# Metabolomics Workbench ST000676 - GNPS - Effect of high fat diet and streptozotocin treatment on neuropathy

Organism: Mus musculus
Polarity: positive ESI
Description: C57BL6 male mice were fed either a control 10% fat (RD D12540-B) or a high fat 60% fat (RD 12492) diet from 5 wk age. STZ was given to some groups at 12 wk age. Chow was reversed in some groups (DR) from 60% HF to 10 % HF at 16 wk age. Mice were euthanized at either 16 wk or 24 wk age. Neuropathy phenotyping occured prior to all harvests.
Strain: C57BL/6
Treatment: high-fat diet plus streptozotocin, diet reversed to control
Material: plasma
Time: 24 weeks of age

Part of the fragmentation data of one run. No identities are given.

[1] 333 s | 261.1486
++++ >50%: [98.977, 158.997, 261.146]
+++ 15-50%: [99.973, 201.036, 202.096, 243.177, 244.118]
++ 4-15%: [99.983, 139.998, 160.040, 219.014]

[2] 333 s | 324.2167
++++ >50%: [149.023, 324.221]
+++ 15-50%: [205.089, 279.164, 307.277]
++ 4-15%: [101.057, 223.104, 307.175]
+ <4%: [86.097, 113.058, 121.024, 179.120, 240.138, 241.123, 289.159]

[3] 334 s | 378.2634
++++ >50%: [100.112, 378.267]
++ 4-15%: [83.087, 325.209, 343.241, 361.288, 361.296, 361.319]
+ <4%: [95.087, 145.124, 149.028, 279.162, 297.007, 311.034]

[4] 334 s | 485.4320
++++ >50%: [485.435]
+++ 15-50%: [59.062]
++ 4-15%: [467.351]
+ <4%: [452.385, 467.424]

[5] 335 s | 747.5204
++++ >50%: [301.141, 469.361, 689.567, 747.522]
+++ 15-50%: [184.074, 575.508]
+ <4%: [452.376, 741.586, 742.579]

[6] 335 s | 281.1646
++++ >50%: [149.022, 150.026, 151.028]
+++ 15-50%: [207.090, 281.166]
++ 4-15%: [206.089]
+ <4%: [121.028, 122.032, 123.033, 205.087]

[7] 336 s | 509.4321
++++ >50%: [509.439]
+++ 15-50%: [59.062]
++ 4-15%: [451.365, 451.388]
+ <4%: [71.100, 119.029, 151.072, 165.090, 177.089, 215.145, 233.156, 247.171, 251.171, 265.182, 293.212, 301.138, 321.235, 321.242, 327.308, 335.284, 391.287, 391.323, 409.319, 409.347, 476.322, 491.468]

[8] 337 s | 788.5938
++++ >50%: [730.544]
+++ 15-50%: [788.598]
++ 4-15%: [184.073, 599.510]

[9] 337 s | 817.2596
++++ >50%: [730.543]
+++ 15-50%: [179.106, 184.074, 219.175, 800.518, 805.551, 817.266]
++ 4-15%: [470.235, 526.303, 564.350, 643.482, 688.422, 754.538, 767.459, 768.464, 769.472, 800.574, 804.569, 806.552, 806.583]
+ <4%: [59.060, 530.275, 536.346, 576.282, 632.366, 644.477, 744.478, 807.576]

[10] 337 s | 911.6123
++++ >50%: [826.539, 911.622]
+++ 15-50%: [867.541]
++ 4-15%: [516.332, 643.472, 752.521, 767.460, 829.535]
+ <4%: [435.192, 516.308, 517.300, 517.326, 643.453, 651.524, 753.520, 753.531, 767.488, 770.488, 790.498, 828.575, 849.525, 851.447, 853.644, 866.529, 880.515]

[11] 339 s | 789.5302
++++ >50%: [731.547]
++ 4-15%: [184.073, 730.554, 752.521]
+ <4%: [730.517, 789.519]

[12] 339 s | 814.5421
++++ >50%: [756.557, 814.546]
+++ 15-50%: [625.523, 802.541]
++ 4-15%: [184.073, 631.475, 797.545]
+ <4%: [755.457, 767.476]

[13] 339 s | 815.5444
++++ >50%: [757.563]
+++ 15-50%: [626.528, 804.560]
++ 4-15%: [184.073, 219.175, 755.523, 756.558, 767.466, 803.532]
+ <4%: [185.077, 632.473, 756.465, 756.597, 798.543]

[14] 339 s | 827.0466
++++ >50%: [643.474, 644.476, 767.467, 768.471]
++ 4-15%: [146.979, 184.073, 621.500, 622.501, 808.588, 809.588, 827.046]
+ <4%: [824.890]

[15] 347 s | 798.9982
++++ >50%: [184.074, 391.290]
+++ 15-50%: [496.337, 496.357, 595.500, 615.506, 618.585, 778.551, 779.527, 780.580, 780.668, 782.561, 799.003]
++ 4-15%: [149.022, 167.031, 185.077, 279.169, 408.312, 478.336, 497.357, 573.488, 615.483, 719.465, 739.514, 780.620, 781.529, 781.560, 795.502]

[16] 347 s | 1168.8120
++++ >50%: [778.535, 1168.812]
+++ 15-50%: [756.557, 779.544, 780.559, 802.543]
++ 4-15%: [719.463, 803.551]
+ <4%: [184.074, 595.468, 720.482, 725.573, 743.465, 744.468, 757.565, 781.569, 801.538, 801.576, 803.518, 804.553, 830.576, 831.589, 852.568, 853.550]

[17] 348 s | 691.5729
++++ >50%: [413.269, 691.571]
+++ 15-50%: [184.072, 301.144]
+ <4%: [185.078, 369.347, 370.353]

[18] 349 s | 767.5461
++++ >50%: [756.555, 767.547]
++ 4-15%: [184.072, 595.474, 626.525, 719.464]
+ <4%: [598.489, 708.478, 714.529, 749.536, 757.563, 758.562]

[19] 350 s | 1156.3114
++++ >50%: [703.574, 725.561, 726.556]
+++ 15-50%: [704.583, 778.544, 802.549, 828.560]
++ 4-15%: [184.072, 666.479, 667.502, 725.616, 727.579, 756.564, 769.467, 780.548, 781.544, 781.574, 803.537, 806.577, 807.583, 829.555, 830.559, 830.585, 831.588, 852.546]
+ <4%: [542.498, 779.516, 806.546]

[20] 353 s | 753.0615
++++ >50%: [703.584, 725.563]
+++ 15-50%: [184.075, 619.475, 753.057]
++ 4-15%: [524.319, 542.485, 597.474, 597.497, 666.477, 666.510, 667.533, 706.538, 726.569, 727.597, 743.467, 743.494, 744.568]
+ <4%: [542.515, 704.572, 706.566, 719.480, 743.521]

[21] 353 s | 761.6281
++++ >50%: [703.581]
+++ 15-50%: [184.074]

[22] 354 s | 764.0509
++++ >50%: [184.074, 703.583, 704.584, 725.562, 764.053]
+++ 15-50%: [666.493, 705.583, 706.544]
++ 4-15%: [185.080, 542.500, 552.516, 579.530, 579.552, 619.478, 622.486, 623.499, 726.551, 743.479]
+ <4%: [504.332, 542.474, 552.498, 622.468, 706.498, 726.598, 734.046, 734.062, 744.541, 744.577]

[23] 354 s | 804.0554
++++ >50%: [184.074, 621.489, 745.484, 783.576]
+++ 15-50%: [782.575, 784.587]
++ 4-15%: [146.982, 599.512, 620.480, 744.473, 779.551, 802.547, 804.054]
+ <4%: [185.076, 220.176, 619.472, 745.578, 778.534, 780.558, 801.990]

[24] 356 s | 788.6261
++++ >50%: [647.507]
+++ 15-50%: [184.073, 577.520]
++ 4-15%: [599.505, 605.513, 729.510, 730.543]
+ <4%: [313.273, 339.289, 502.331, 728.530]

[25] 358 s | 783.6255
++++ >50%: [184.073]
+++ 15-50%: [185.076, 781.079]
++ 4-15%: [125.000]

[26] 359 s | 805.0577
++++ >50%: [621.487, 622.488, 745.480, 746.482]
+++ 15-50%: [184.073, 599.507, 805.060]
++ 4-15%: [146.982, 600.510, 746.560, 782.568, 801.990]
+ <4%: [779.536]

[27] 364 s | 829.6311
++++ >50%: [646.492, 770.487]
++ 4-15%: [624.511, 645.491, 769.485, 771.578, 826.914]
+ <4%: [146.981, 184.073]

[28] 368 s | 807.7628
++++ >50%: [184.073]
+++ 15-50%: [185.075, 805.006]
++ 4-15%: [86.097, 124.999, 184.857, 184.963, 497.347]
+ <4%: [496.343, 551.334, 624.509]

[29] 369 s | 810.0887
++++ >50%: [184.073]
+++ 15-50%: [185.076, 186.078]
+ <4%: [124.999, 187.081, 807.005, 807.577, 807.999]

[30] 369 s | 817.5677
++++ >50%: [806.576]
+++ 15-50%: [184.073, 645.489, 769.485]
++ 4-15%: [807.575, 808.583, 809.590]
+ <4%: [759.580, 810.589]

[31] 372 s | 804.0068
++++ >50%: [758.573, 782.576, 783.577]
+++ 15-50%: [184.073, 621.484, 745.480, 784.578]
+ <4%: [185.076, 599.503, 759.578]

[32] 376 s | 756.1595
++++ >50%: [184.073]
+ <4%: [185.070]

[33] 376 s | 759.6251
++++ >50%: [184.072]
+++ 15-50%: [185.074, 757.157]
++ 4-15%: [86.096, 124.999, 184.856, 184.961, 497.345]
+ <4%: [166.062, 496.341, 503.332, 576.508]

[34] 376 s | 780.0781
++++ >50%: [758.576, 759.574]
+++ 15-50%: [184.072, 597.489, 721.482, 760.582]
++ 4-15%: [146.982, 185.075, 575.502]

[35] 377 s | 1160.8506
++++ >50%: [758.574, 780.556, 804.558, 1160.848]
+++ 15-50%: [759.578, 781.557, 782.569, 783.578, 805.558]
++ 4-15%: [184.073, 721.476]
+ <4%: [597.479, 621.484, 722.478, 722.504, 745.477, 806.566]

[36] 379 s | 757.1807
++++ >50%: [184.073]
++ 4-15%: [185.077]
+ <4%: [124.999, 502.343, 615.532, 616.544, 754.525, 754.586, 755.526]

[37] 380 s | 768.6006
++++ >50%: [184.073, 599.506, 759.578, 760.581]
+++ 15-50%: [194.057, 575.504, 627.523, 758.573, 761.582]
++ 4-15%: [170.057, 185.076, 313.275, 625.516, 626.517, 709.483]

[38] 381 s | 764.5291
++++ >50%: [623.507, 764.531]
+++ 15-50%: [579.538]

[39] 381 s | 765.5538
++++ >50%: [580.541, 624.511]
++ 4-15%: [579.538, 623.505]

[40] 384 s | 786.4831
++++ >50%: [184.073, 185.076]
+++ 15-50%: [186.078]
++ 4-15%: [125.000, 784.090]

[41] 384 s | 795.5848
++++ >50%: [784.592]
+++ 15-50%: [184.072, 795.580]
++ 4-15%: [623.502, 747.497, 785.594]
+ <4%: [601.523, 626.523, 786.597]

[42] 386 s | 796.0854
++++ >50%: [184.073, 784.592, 785.594]
+++ 15-50%: [796.082]
++ 4-15%: [623.505, 624.508, 747.499, 748.501]
+ <4%: [601.522, 786.605, 790.564]

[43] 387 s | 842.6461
++++ >50%: [784.591]
+++ 15-50%: [842.639]
++ 4-15%: [184.073]

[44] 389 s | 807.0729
++++ >50%: [184.073, 623.505, 624.506, 747.499, 748.495]
+++ 15-50%: [601.521, 784.590, 785.594, 807.073]
++ 4-15%: [146.981, 185.076, 602.524, 786.596, 787.601]
+ <4%: [491.257, 804.994]

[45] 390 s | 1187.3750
++++ >50%: [784.587, 806.570]
+++ 15-50%: [1187.373]
++ 4-15%: [184.073, 747.499, 772.593, 785.598, 807.577, 808.590]
+ <4%: [623.501, 782.575, 809.584]

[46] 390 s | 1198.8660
++++ >50%: [806.575, 1198.868]
+++ 15-50%: [784.588, 807.577, 808.586, 830.577]
++ 4-15%: [184.073, 747.503, 771.498, 785.600, 831.575]
+ <4%: [623.495, 623.517, 647.511, 748.499, 759.577, 772.583, 793.598, 794.569, 809.558, 809.585, 809.612, 828.557, 832.574]

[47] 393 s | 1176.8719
++++ >50%: [784.589, 1176.859]
+++ 15-50%: [734.574, 735.575, 785.592, 808.593, 809.602, 810.608, 811.611]
++ 4-15%: [184.073, 736.578, 756.569, 757.551, 758.570, 772.608, 773.582, 774.593, 786.588, 788.594, 789.520, 796.579, 806.552, 807.565, 812.601, 831.568, 832.593, 833.594, 834.598]

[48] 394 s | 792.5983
++++ >50%: [792.596]
+++ 15-50%: [184.073, 734.576]
++ 4-15%: [651.539]
+ <4%: [790.067]

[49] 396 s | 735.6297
++++ >50%: [184.072]
+++ 15-50%: [185.075]
++ 4-15%: [124.999, 733.234]
+ <4%: [86.097, 479.335, 496.341, 497.342]

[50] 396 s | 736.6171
++++ >50%: [184.073]
+++ 15-50%: [185.076, 186.077]
++ 4-15%: [734.232]
+ <4%: [124.999]

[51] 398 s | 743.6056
++++ >50%: [602.524]
+++ 15-50%: [184.072]
++ 4-15%: [185.077, 601.525]
